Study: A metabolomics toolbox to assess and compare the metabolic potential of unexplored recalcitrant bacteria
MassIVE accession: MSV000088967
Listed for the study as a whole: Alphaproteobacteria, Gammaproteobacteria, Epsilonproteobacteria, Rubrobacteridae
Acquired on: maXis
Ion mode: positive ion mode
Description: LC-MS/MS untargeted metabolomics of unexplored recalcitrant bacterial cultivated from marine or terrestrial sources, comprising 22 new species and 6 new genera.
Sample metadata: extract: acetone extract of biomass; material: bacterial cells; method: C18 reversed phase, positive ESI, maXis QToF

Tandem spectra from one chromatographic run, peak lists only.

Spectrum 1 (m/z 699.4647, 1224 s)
Peak m/z | intensity
226.9515 | 4
418.1991 | 2
699.4640 | 100

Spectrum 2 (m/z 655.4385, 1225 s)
Peak m/z | intensity
138.0218 | 2
156.0328 | 5
374.2381 | 4
655.4377 | 100

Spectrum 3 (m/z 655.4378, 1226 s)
Peak m/z | intensity
138.0212 | 3
156.0324 | 8
655.4388 | 100

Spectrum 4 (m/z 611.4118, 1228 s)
Peak m/z | intensity
609.3895 | 12
609.8931 | 14
611.4119 | 100

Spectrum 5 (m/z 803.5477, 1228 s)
Peak m/z | intensity
90.9759 | 3
226.9512 | 5
745.6457 | 8
746.6473 | 3
747.6541 | 3
803.5480 | 100

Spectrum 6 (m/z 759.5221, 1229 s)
Peak m/z | intensity
184.0736 | 4
226.9514 | 5
759.5216 | 100

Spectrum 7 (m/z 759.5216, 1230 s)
Peak m/z | intensity
184.0731 | 4
226.9518 | 3
759.5214 | 100

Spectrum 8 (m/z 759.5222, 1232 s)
Peak m/z | intensity
90.9768 | 4
184.0738 | 6
759.5232 | 100

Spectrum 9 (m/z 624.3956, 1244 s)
Peak m/z | intensity
624.3950 | 100

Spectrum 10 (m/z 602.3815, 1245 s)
Peak m/z | intensity
226.9516 | 3
602.3818 | 100

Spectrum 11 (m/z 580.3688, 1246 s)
Peak m/z | intensity
226.9527 | 2
242.9250 | 3
580.3683 | 100

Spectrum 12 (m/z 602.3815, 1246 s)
Peak m/z | intensity
226.9515 | 3
265.9627 | 3
283.2627 | 3
602.3812 | 100

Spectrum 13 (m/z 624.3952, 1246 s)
Peak m/z | intensity
226.9510 | 4
624.3946 | 100

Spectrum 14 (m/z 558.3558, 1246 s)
Peak m/z | intensity
216.9230 | 2
226.9514 | 4
558.3552 | 100

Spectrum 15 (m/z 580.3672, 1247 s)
Peak m/z | intensity
199.1328 | 2
242.9250 | 2
580.3679 | 100

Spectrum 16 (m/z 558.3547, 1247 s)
Peak m/z | intensity
199.1319 | 2
216.9221 | 2
226.9499 | 2
558.3560 | 100

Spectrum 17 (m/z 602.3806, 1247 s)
Peak m/z | intensity
199.1329 | 3
226.9517 | 3
602.3816 | 100

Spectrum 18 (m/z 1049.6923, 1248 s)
Peak m/z | intensity
1049.6947 | 100

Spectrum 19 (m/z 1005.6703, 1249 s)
Peak m/z | intensity
749.4327 | 2
1005.6690 | 100

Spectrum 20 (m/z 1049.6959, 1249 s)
Peak m/z | intensity
1049.6952 | 100

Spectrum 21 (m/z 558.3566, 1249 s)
Peak m/z | intensity
558.3555 | 100

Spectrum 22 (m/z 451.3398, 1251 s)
Peak m/z | intensity
301.1423 | 2
413.2670 | 22
451.3401 | 100

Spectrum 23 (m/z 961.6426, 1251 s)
Peak m/z | intensity
961.6428 | 100

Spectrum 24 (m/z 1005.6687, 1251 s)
Peak m/z | intensity
1005.6680 | 100

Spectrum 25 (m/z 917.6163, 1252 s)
Peak m/z | intensity
917.6158 | 100

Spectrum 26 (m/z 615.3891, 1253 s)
Peak m/z | intensity
199.1332 | 2
615.3889 | 100

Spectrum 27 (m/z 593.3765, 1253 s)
Peak m/z | intensity
199.1330 | 2
309.2786 | 1
593.3766 | 100

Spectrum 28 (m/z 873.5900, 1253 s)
Peak m/z | intensity
873.5894 | 100

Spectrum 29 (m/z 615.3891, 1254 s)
Peak m/z | intensity
199.1319 | 2
615.3890 | 100

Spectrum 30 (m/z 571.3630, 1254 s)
Peak m/z | intensity
199.1324 | 2
571.3627 | 100

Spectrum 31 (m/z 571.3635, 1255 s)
Peak m/z | intensity
540.3543 | 2
571.3636 | 100

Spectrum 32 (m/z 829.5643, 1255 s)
Peak m/z | intensity
828.5173 | 2
829.0200 | 2
829.5647 | 100

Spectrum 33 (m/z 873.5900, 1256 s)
Peak m/z | intensity
873.5905 | 100

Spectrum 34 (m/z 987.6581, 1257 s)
Peak m/z | intensity
987.6575 | 100

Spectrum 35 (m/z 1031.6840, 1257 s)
Peak m/z | intensity
1031.6829 | 100

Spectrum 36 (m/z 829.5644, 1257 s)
Peak m/z | intensity
828.5120 | 4
829.0156 | 3
829.5629 | 100

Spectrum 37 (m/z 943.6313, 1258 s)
Peak m/z | intensity
943.6318 | 100

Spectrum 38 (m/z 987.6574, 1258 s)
Peak m/z | intensity
226.9521 | 2
985.6737 | 1
987.6578 | 100

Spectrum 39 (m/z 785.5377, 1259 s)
Peak m/z | intensity
651.3969 | 4
785.5376 | 100

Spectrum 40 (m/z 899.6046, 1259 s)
Peak m/z | intensity
899.6053 | 100

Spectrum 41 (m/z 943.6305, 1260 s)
Peak m/z | intensity
943.6313 | 100

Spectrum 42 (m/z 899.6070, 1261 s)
Peak m/z | intensity
899.6050 | 100

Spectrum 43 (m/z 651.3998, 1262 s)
Peak m/z | intensity
615.4216 | 30
616.4267 | 10
649.4170 | 9
649.4555 | 100
651.3989 | 92

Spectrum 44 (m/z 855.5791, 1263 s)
Peak m/z | intensity
226.9513 | 2
824.5555 | 5
825.0542 | 4
825.5562 | 2
855.5795 | 100

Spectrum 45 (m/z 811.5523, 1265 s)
Peak m/z | intensity
226.9511 | 2
265.9634 | 2
309.2795 | 2
811.5530 | 100

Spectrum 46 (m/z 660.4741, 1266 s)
Peak m/z | intensity
406.2007 | 5
660.4720 | 100

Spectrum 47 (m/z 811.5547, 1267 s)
Peak m/z | intensity
195.0034 | 5
226.9512 | 4
265.9621 | 3
747.5224 | 10
811.5528 | 100

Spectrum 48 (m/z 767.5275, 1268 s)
Peak m/z | intensity
90.9767 | 5
124.0866 | 3
195.0024 | 3
226.9512 | 12
311.2941 | 5
362.9279 | 3
765.5023 | 6
767.5269 | 100

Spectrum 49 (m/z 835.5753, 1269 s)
Peak m/z | intensity
90.9766 | 2
226.9516 | 2
362.9277 | 1
430.9148 | 1
551.3058 | 1
833.5584 | 3
835.5756 | 100

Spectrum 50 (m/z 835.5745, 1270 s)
Peak m/z | intensity
226.9509 | 1
362.9272 | 1
551.3035 | 1
833.5571 | 1
835.5756 | 100

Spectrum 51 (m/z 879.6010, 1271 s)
Peak m/z | intensity
226.9524 | 1
595.3304 | 1
877.5864 | 4
879.6007 | 100

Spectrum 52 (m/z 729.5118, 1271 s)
Peak m/z | intensity
226.9522 | 3
662.4377 | 8
663.4418 | 5
694.4465 | 9
694.9473 | 4
695.4480 | 3
727.5978 | 10
729.5105 | 100

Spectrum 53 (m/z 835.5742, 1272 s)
Peak m/z | intensity
90.9768 | 1
226.9519 | 1
362.9275 | 1
430.9138 | 1
551.3023 | 1
833.5590 | 2
835.5746 | 100

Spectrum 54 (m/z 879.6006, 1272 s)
Peak m/z | intensity
226.9515 | 1
265.9640 | 1
595.3284 | 1
877.5850 | 1
879.6004 | 100

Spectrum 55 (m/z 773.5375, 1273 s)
Peak m/z | intensity
226.9515 | 8
362.9275 | 3
773.5372 | 100

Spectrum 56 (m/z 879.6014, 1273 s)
Peak m/z | intensity
595.3285 | 1
877.5867 | 2
879.6017 | 100

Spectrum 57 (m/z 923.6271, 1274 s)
Peak m/z | intensity
639.3567 | 1
921.6085 | 3
923.6262 | 100

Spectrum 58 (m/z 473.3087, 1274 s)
Peak m/z | intensity
472.3000 | 2
473.3083 | 100
473.3444 | 3

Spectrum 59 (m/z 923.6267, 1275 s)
Peak m/z | intensity
639.3552 | 2
640.3596 | 1
921.6106 | 2
923.6268 | 100

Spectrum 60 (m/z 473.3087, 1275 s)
Peak m/z | intensity
472.2997 | 2
472.8043 | 1
473.3083 | 100
473.3463 | 3

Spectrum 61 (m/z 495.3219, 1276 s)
Peak m/z | intensity
226.9514 | 3
495.3219 | 100

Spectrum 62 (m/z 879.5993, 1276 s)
Peak m/z | intensity
90.9764 | 2
877.5853 | 16
879.6013 | 100

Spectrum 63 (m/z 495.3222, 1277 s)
Peak m/z | intensity
90.9769 | 1
158.9638 | 1
226.9519 | 2
311.2939 | 1
495.3217 | 100

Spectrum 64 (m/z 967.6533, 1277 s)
Peak m/z | intensity
683.3839 | 2
965.6358 | 5
967.6533 | 100

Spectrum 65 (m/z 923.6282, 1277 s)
Peak m/z | intensity
639.3566 | 1
921.6066 | 7
923.6268 | 100

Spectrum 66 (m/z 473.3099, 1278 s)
Peak m/z | intensity
472.3005 | 5
472.8029 | 3
473.3084 | 100
473.3444 | 5
473.8097 | 51

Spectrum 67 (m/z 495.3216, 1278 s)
Peak m/z | intensity
226.9521 | 2
311.2950 | 1
495.3212 | 100

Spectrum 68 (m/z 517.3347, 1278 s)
Peak m/z | intensity
311.2936 | 1
514.9899 | 1
517.3343 | 100

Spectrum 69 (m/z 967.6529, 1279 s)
Peak m/z | intensity
683.3795 | 2
965.6325 | 6
967.6532 | 100

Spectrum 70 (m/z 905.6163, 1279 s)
Peak m/z | intensity
90.9765 | 6
226.9523 | 5
905.6173 | 100

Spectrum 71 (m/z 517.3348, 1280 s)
Peak m/z | intensity
226.9518 | 1
311.2950 | 1
312.2999 | 1
515.3206 | 1
517.3336 | 100

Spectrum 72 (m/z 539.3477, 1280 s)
Peak m/z | intensity
129.9877 | 1
200.9522 | 1
265.9634 | 3
311.2960 | 2
539.3471 | 100

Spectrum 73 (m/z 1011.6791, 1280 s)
Peak m/z | intensity
1009.6625 | 5
1011.6792 | 100

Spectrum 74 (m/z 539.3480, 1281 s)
Peak m/z | intensity
200.9513 | 1
226.9518 | 1
265.9635 | 2
311.2947 | 2
312.2987 | 1
539.3475 | 100

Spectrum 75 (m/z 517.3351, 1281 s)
Peak m/z | intensity
311.2950 | 1
514.9889 | 1
517.3350 | 100

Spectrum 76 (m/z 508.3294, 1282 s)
Peak m/z | intensity
507.3293 | 11
508.3290 | 100

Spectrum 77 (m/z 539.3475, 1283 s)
Peak m/z | intensity
200.9534 | 1
226.9525 | 1
265.9622 | 2
311.2947 | 1
539.3476 | 100

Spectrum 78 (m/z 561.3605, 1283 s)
Peak m/z | intensity
560.3522 | 3
560.8541 | 2
561.3605 | 100

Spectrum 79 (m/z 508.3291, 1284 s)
Peak m/z | intensity
507.3282 | 9
508.3289 | 100

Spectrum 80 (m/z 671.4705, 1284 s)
Peak m/z | intensity
226.9508 | 3
265.9622 | 3
669.4885 | 3
671.4697 | 100

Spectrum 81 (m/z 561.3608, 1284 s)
Peak m/z | intensity
311.2949 | 3
561.3597 | 100

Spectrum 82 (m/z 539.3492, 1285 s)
Peak m/z | intensity
90.9768 | 2
226.9525 | 1
265.9626 | 2
311.2959 | 2
539.3480 | 100

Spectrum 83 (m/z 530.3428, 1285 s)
Peak m/z | intensity
529.3293 | 7
529.6631 | 4
530.3423 | 100

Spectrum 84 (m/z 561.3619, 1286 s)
Peak m/z | intensity
311.2934 | 2
530.3425 | 1
561.3610 | 100

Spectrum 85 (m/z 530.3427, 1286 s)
Peak m/z | intensity
529.3322 | 7
529.6650 | 5
530.3430 | 100

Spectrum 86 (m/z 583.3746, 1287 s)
Peak m/z | intensity
311.2957 | 2
583.3745 | 100

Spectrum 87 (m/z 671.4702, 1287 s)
Peak m/z | intensity
265.9610 | 2
671.4698 | 100

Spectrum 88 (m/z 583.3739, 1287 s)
Peak m/z | intensity
242.9278 | 1
311.2950 | 3
552.3591 | 2
583.3747 | 100

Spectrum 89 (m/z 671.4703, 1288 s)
Peak m/z | intensity
226.9516 | 2
265.9636 | 3
309.2795 | 2
671.4713 | 100

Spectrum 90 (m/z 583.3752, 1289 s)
Peak m/z | intensity
242.9258 | 2
311.2943 | 2
552.3568 | 2
552.8578 | 1
583.3745 | 100

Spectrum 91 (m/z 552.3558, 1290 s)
Peak m/z | intensity
551.3578 | 14
552.3563 | 100
